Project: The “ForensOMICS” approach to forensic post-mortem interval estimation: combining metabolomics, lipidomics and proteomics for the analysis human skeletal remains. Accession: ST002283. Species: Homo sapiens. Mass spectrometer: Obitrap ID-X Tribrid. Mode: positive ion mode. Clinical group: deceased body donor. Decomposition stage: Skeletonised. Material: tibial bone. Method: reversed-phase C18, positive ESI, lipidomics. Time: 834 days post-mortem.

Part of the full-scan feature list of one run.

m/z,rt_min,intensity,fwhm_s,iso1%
758.5696,6.68,5.8e5,6,44
636.7809,6.68,5.0e5,4,-
538.4474,6.68,4.3e5,4,28
385.3478,6.69,5.7e5,6,29
594.5098,6.69,4.1e5,6,-
932.1371,6.69,3.3e5,3,-
762.5549,6.69,3.2e5,8,-
950.7263,6.69,2.3e5,11,-
448.8400,6.71,1.9e5,11,-
553.7257,6.72,5.4e5,16,-
504.3680,6.72,2.5e5,2,61
739.5373,6.72,1.9e5,10,84
483.3771,6.73,7.6e5,29,-
624.4563,6.73,7.3e5,11,-
554.4630,6.73,6.4e5,8,28
607.4301,6.73,6.2e5,17,-
519.0432,6.73,6.0e5,3,-
660.9867,6.73,5.8e5,8,-
469.3618,6.73,5.2e5,3,-
626.5722,6.73,4.9e5,6,48
524.7094,6.73,4.4e5,3,-
448.3385,6.73,3.4e5,13,-
640.5366,6.73,3.1e5,12,41
804.5680,6.73,2.7e5,3,-
642.4796,6.73,2.7e5,3,-
497.3890,6.73,2.6e5,8,-
681.5794,6.73,2.2e5,3,-
612.5050,6.73,2.2e5,8,-
651.7910,6.73,2.1e5,4,-
602.9446,6.73,2.0e5,46,-
582.5937,6.74,9.2e5,5,43
548.3940,6.74,9.2e5,34,-
578.0792,6.74,8.5e5,3,56
778.5482,6.74,7.2e5,5,-
593.0889,6.74,4.2e5,8,-
817.6446,6.74,4.2e5,3,-
549.0630,6.74,4.1e5,5,-
968.1666,6.74,3.0e5,3,-
695.5115,6.74,3.0e5,8,-
379.3624,6.74,2.5e5,8,-
